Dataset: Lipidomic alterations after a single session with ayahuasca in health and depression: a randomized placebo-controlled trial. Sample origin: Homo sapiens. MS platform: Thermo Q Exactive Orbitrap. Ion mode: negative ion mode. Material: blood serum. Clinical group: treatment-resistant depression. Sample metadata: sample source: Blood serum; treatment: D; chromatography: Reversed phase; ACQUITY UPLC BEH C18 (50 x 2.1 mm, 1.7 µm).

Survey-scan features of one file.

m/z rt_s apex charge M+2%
840.5763 548 1.2e5 - -
234.1579 549 2.0e5 - -
407.2942 549 1.6e5 - -
194.9886 549 1.6e5 - -
466.5836 549 1.4e5 - -
509.3156 549 2.0e5 - -
635.5621 549 1.8e5 - -
203.0296 549 1.7e5 - -
826.5966 549 1.6e5 - -
577.5213 549 1.6e5 - -
418.9137 549 1.4e5 - -
517.2796 549 1.3e5 - -
301.1295 549 1.3e5 - -
363.0424 549 1.3e5 - -
333.1552 549 1.2e5 - -
676.2919 550 3.4e5 - -
694.2475 550 2.7e5 - -
445.2665 550 2.6e5 - -
449.0989 550 2.1e5 - -
816.5764 550 2.0e5 - -
583.3819 550 1.9e5 - -
470.3101 550 1.7e5 - -
243.1237 550 1.5e5 - -
100.9336 550 1.4e5 - -
403.2332 550 1.4e5 - -
413.2203 550 1.3e5 - -
694.3014 550 1.1e5 - -
385.1878 550 1.1e5 - -
285.2071 551 1.9e5 - -
415.1977 551 1.8e5 - -
217.0896 551 1.6e5 - -
485.2130 551 1.2e5 - -
116.4550 551 1.0e5 - -
217.0133 552 4.2e5 - -
637.3052 552 2.9e5 - -
681.3020 552 2.3e5 - -
765.3395 552 1.6e5 - -
299.1864 552 1.4e5 - -
495.3180 552 1.4e5 - -
259.1188 552 1.3e5 - -
532.2867 552 1.2e5 - -
356.9650 552 1.1e5 - -
579.5349 552 2.0e5 - -
687.3090 552 1.9e5 - -
203.9826 552 1.7e5 - -
460.3305 552 1.5e5 - -
227.1290 552 1.5e5 - -
369.3015 552 1.3e5 - -
801.2624 553 1.9e5 - -
270.2526 553 1.4e5 - -
433.3167 553 1.3e5 - -
294.1795 553 1.3e5 - -
391.3059 554 2.0e5 - -
200.9452 554 1.6e5 - -
375.2030 554 1.4e5 - -
519.3486 554 1.4e5 - -
141.0614 554 1.3e5 - -
197.3093 554 1.1e5 - -
137.0274 554 4.4e5 - -
187.0976 554 2.0e5 - -
202.9969 555 1.4e5 - -
864.5754 556 4.6e5 1 -
256.9460 556 1.6e5 - -
863.5665 556 1.6e5 - -
301.0775 556 1.3e5 - -
123.9021 556 1.3e5 - -
465.5676 556 2.1e5 - -
245.9970 556 1.6e5 - -
343.1394 556 1.1e5 - -
204.0264 556 1.1e5 - -
141.0112 557 2.9e5 - -
465.2535 557 2.3e5 - -
415.2336 557 1.6e5 - -
200.1738 557 1.5e5 - -
461.2401 557 1.4e5 - -
285.2074 557 1.2e5 - -
423.3839 558 2.2e5 - -
317.1970 558 1.7e5 - -
479.3053 558 1.7e5 - -
267.2327 558 1.3e5 - -
597.2178 558 1.2e5 - -
141.0243 558 1.2e5 - -
429.2123 558 1.2e5 - -
475.2541 558 1.1e5 - -
268.9012 558 1.0e5 - -
354.0139 558 1.0e5 - -
476.9850 559 2.2e5 - -
298.2469 559 1.7e5 - -
156.9984 559 1.6e5 - -
408.8694 559 1.3e5 - -
137.0271 559 4.6e5 - -
639.5684 559 4.1e5 1 -
405.2747 559 2.9e5 - -
642.5423 559 1.8e5 - -
588.3067 559 1.7e5 - -
375.1662 559 1.5e5 - -
390.9141 559 1.4e5 - -
371.2080 559 1.3e5 - -
141.0920 559 1.1e5 - -
285.2708 560 1.5e5 - -
127.0401 560 1.4e5 - -
621.0018 560 1.1e5 - -
375.2385 560 1.0e5 - -
465.2630 561 2.9e5 - -
239.1288 561 1.9e5 - -
387.3304 561 1.8e5 - -
412.9506 561 1.8e5 - -
418.9129 561 1.2e5 - -
693.3010 561 9.4e4 - -
141.0094 561 9.4e4 - -
497.3155 562 2.7e5 - -
341.1962 562 1.9e5 - -
558.3015 562 1.7e5 - -
508.4810 562 1.3e5 - -
494.8988 562 1.3e5 - -
112.0016 562 1.3e5 - -
509.3155 562 1.3e5 - -
597.3496 562 1.1e5 - -
371.1706 562 1.1e5 - -
403.1972 562 1.1e5 - -
217.1081 563 1.4e5 - -
333.1554 563 1.4e5 - -
361.1868 563 1.1e5 - -
169.0170 563 1.0e5 - -
171.0663 563 9.2e4 - -
300.0809 564 2.0e5 - -
248.0801 564 1.7e5 - -
563.2837 564 1.7e5 - -
535.3860 564 1.3e5 - -
428.9153 564 1.3e5 - -
842.5902 564 1.2e5 - -
215.1289 564 1.8e5 - -
378.9850 564 1.5e5 - -
633.3260 564 1.4e5 - -
127.0764 564 1.2e5 - -
149.0606 564 9.0e4 - -
285.2074 565 1.4e5 - -
155.1077 565 1.2e5 - -
275.1501 565 1.2e5 - -
182.9884 565 1.2e5 - -
241.1810 565 1.1e5 - -
460.3307 565 1.0e5 - -
200.9451 566 1.6e5 - -
387.2027 566 1.6e5 - -
692.3383 566 1.5e5 - -
364.9859 566 1.4e5 - -
642.2631 566 1.1e5 - -
353.3421 566 1.1e5 - -
229.0447 566 9.8e4 - -
473.3843 567 3.8e5 - -
437.0254 567 2.0e5 - -
180.0666 567 1.7e5 - -
301.1295 567 1.3e5 - -
213.0153 567 1.3e5 - -
767.2858 567 1.2e5 - -
314.9154 567 1.1e5 - -
346.8786 567 1.1e5 - -
300.2627 567 2.2e5 - -
242.1762 567 1.8e5 - -
389.1820 567 1.6e5 - -
407.2662 567 1.5e5 - -
623.5615 567 1.5e5 - -
224.0230 567 1.2e5 - -
345.1918 567 1.1e5 - -
293.8914 567 1.0e5 - -
217.0171 568 1.7e5 - -
125.0972 568 1.7e5 - -
449.0984 568 1.5e5 - -
276.9314 568 1.2e5 - -
471.2912 569 1.7e5 - -
893.6110 569 1.7e5 - -
637.3053 569 1.6e5 - -
173.1182 569 1.6e5 - -
217.0900 569 1.5e5 - -
479.3745 569 1.5e5 - -
252.9787 569 1.3e5 - -
299.1864 569 1.3e5 - -
301.1656 569 1.2e5 - -
141.0623 569 1.2e5 - -
216.9889 569 1.7e5 - -
241.1446 569 1.6e5 - -
123.9020 569 1.5e5 - -
532.9814 569 1.5e5 - -
269.0132 569 1.4e5 - -
204.0264 569 1.3e5 - -
178.0954 569 1.2e5 - -
816.5753 569 1.2e5 - -
158.9889 569 1.1e5 - -
137.0275 570 4.5e5 - -
327.2539 570 2.0e5 - -
259.1552 570 1.7e5 - -
268.9015 570 1.5e5 - -
209.0671 570 1.4e5 - -
345.2280 570 1.3e5 - -
445.2435 570 1.2e5 - -
665.5829 571 2.0e5 - -
871.6266 571 1.6e5 - -
459.2601 571 1.5e5 - -
453.2992 571 1.5e5 - -
259.1189 571 1.5e5 - -
330.9468 571 9.7e4 - -
741.2964 572 1.9e5 - -
201.0769 572 1.7e5 - -
134.8653 572 1.6e5 - -
673.3477 572 1.4e5 - -
387.3299 572 1.4e5 - -
568.3536 572 1.4e5 - -
192.1394 572 1.2e5 - -
593.3173 572 1.0e5 - -
392.9053 572 9.9e4 - -
231.0873 572 1.4e5 - -
225.1134 572 1.4e5 - -
694.2482 572 1.2e5 - -
364.8890 572 1.2e5 - -
309.0318 572 1.0e5 - -
651.2465 572 9.3e4 - -
257.2123 572 9.1e4 - -
475.2541 573 1.3e5 - -
267.2331 573 1.2e5 - -
494.8989 573 1.1e5 - -
169.9288 574 3.6e5 - -
870.6223 574 2.4e5 - -
803.2621 574 1.7e5 - -
597.3500 574 1.5e5 - -
802.2649 574 1.5e5 - -
741.3345 574 1.3e5 - -
403.1969 574 1.3e5 - -
428.9150 574 1.2e5 - -
285.2706 574 1.2e5 - -
768.3157 574 1.1e5 - -
621.0014 574 8.4e4 - -
775.6131 574 4.4e5 1 -
892.6068 574 2.4e5 - -
642.2629 574 1.8e5 - -
448.9969 574 1.5e5 - -
535.3855 574 1.4e5 - -
137.0245 574 1.4e5 - -
743.2940 574 1.1e5 - -
403.2333 574 1.1e5 - -
311.9015 574 1.0e5 - -
285.1708 574 8.6e4 - -
217.0139 575 3.8e5 - -
132.8678 575 2.0e5 - -
830.5914 575 1.8e5 - -
761.5963 575 1.5e5 - -
516.9354 575 1.3e5 - -
245.9970 575 1.3e5 - -
241.1808 575 1.3e5 - -
100.9335 575 1.3e5 - -
630.3424 575 9.4e4 - -
226.1451 575 8.8e4 - -
287.9116 576 1.4e5 - -
486.3098 576 1.1e5 - -
141.0116 577 2.6e5 - -
131.0713 577 1.4e5 - -
276.9313 577 1.5e5 - -
816.5755 577 1.4e5 - -
418.9131 577 1.4e5 - -
378.0588 577 1.4e5 - -
693.3002 577 1.4e5 - -
209.0043 577 1.3e5 - -
314.9151 577 1.3e5 - -
317.1969 577 1.2e5 - -
189.9795 577 1.1e5 - -
229.0445 577 1.0e5 - -
767.2858 578 1.3e5 - -
285.1345 578 9.7e4 - -
415.2336 579 2.0e5 - -
354.0139 579 1.4e5 - -
217.1082 579 1.4e5 - -
346.8785 579 1.4e5 - -
224.0233 579 8.9e4 - -
361.0120 580 1.7e5 - -
227.1291 580 1.3e5 - -
413.2187 580 1.2e5 - -
116.9286 580 9.6e4 - -
465.5744 580 9.1e4 - -
216.9177 580 2.1e5 - -
269.0131 580 1.4e5 - -
345.2282 580 1.3e5 - -
285.2072 580 1.2e5 - -
155.1077 580 1.1e5 - -
125.0431 580 1.0e5 - -
221.9993 580 9.6e4 - -
469.3118 581 1.3e5 - -
327.2537 581 1.1e5 - -
173.0818 581 1.0e5 - -
303.1813 581 8.6e4 - -
300.0807 582 1.7e5 - -
278.0007 582 1.2e5 - -
159.1026 582 1.2e5 - -
421.2999 582 1.2e5 - -
510.9181 582 1.1e5 - -
411.3478 582 9.7e4 - -
216.9889 582 1.8e5 - -
217.0868 582 1.7e5 - -
194.9887 582 1.0e5 - -
379.0549 582 8.1e4 - -
173.0040 582 7.7e4 - -
270.2523 583 1.1e5 - -
245.1031 583 1.1e5 - -
359.2078 583 1.1e5 - -
512.3285 583 1.1e5 - -
234.1580 584 1.8e5 - -
264.9462 584 1.5e5 - -
168.0302 584 1.5e5 - -
371.1708 584 1.3e5 - -
213.1135 584 1.2e5 - -
146.9690 584 1.1e5 - -
299.1865 584 9.9e4 - -
315.9273 585 1.2e5 - -
197.9632 585 1.1e5 - -
186.1137 585 9.9e4 - -
145.0869 585 7.5e4 - -
313.9310 585 3.4e5 - -
162.0196 585 1.3e5 - -
140.9735 585 8.1e4 - -
412.9504 586 1.2e5 - -
471.2915 586 7.7e4 - -
141.0117 587 2.5e5 - -
353.3424 587 2.5e5 - -
328.9590 587 1.7e5 - -
219.9992 587 1.3e5 - -
268.9014 587 1.3e5 - -
126.9872 587 1.1e5 - -
293.8911 587 1.1e5 - -
187.1340 587 9.9e4 - -
289.1294 587 8.8e4 - -
159.9755 587 8.2e4 - -
301.0107 588 1.3e5 - -
347.1712 588 1.1e5 - -
465.0393 588 1.0e5 - -
313.2384 588 9.7e4 - -
487.2900 588 9.3e4 - -
239.0958 588 8.7e4 - -
369.3010 589 1.6e5 - -
127.0400 590 1.4e5 - -
226.1449 590 1.2e5 - -
448.9967 590 1.1e5 - -
472.9167 590 9.9e4 - -
363.0425 590 8.4e4 - -
225.1132 590 1.1e5 - -
270.2521 590 1.0e5 - -
229.1443 590 1.0e5 - -
389.2180 590 8.9e4 - -
171.0200 590 8.4e4 - -
194.9886 591 1.7e5 - -
100.9336 591 1.4e5 - -
134.8650 591 1.2e5 - -
227.1291 591 1.2e5 - -
209.0672 591 9.0e4 - -
215.1654 591 8.0e4 - -
689.5572 592 1.7e5 - -
614.9843 592 1.4e5 - -
767.2863 592 1.3e5 - -
387.2388 592 8.8e4 - -
217.0897 593 1.5e5 - -
285.2707 593 1.3e5 - -
200.1737 593 1.3e5 - -
871.6255 593 1.2e5 - -
183.0047 593 1.1e5 - -
116.9286 593 1.0e5 - -
698.3290 593 1.8e5 - -
358.9460 593 1.4e5 - -
229.1079 593 1.2e5 - -
315.1811 593 9.9e4 - -
252.9787 593 8.4e4 - -
141.0114 594 2.5e5 - -
603.3066 594 1.5e5 - -
194.9281 594 1.3e5 - -
351.2210 594 9.2e4 - -
183.0330 595 1.7e5 - -
619.5668 595 1.7e5 - -
224.9929 595 1.6e5 - -
437.2762 595 1.4e5 - -
563.2838 595 1.3e5 - -
255.1238 595 1.3e5 - -
192.1393 595 1.1e5 - -
661.5258 595 1.1e5 - -
825.3076 595 1.1e5 - -
407.2653 595 1.5e5 - -
301.1293 595 1.3e5 - -
213.0154 595 1.3e5 - -
141.0920 595 1.3e5 - -
677.6085 595 1.2e5 - -
346.8784 595 1.1e5 - -
149.0094 596 1.5e5 - -
279.9181 597 1.6e5 - -
141.0618 597 1.1e5 - -
285.1346 597 9.6e4 - -
169.0169 597 9.0e4 - -
442.9798 598 2.1e5 - -
558.3018 598 1.9e5 - -
112.0016 598 1.5e5 - -
287.9115 598 1.2e5 - -
469.3115 598 1.1e5 - -
249.1498 598 9.7e4 - -
653.5832 599 2.2e5 - -
127.0400 599 1.3e5 - -
163.0401 599 1.2e5 - -
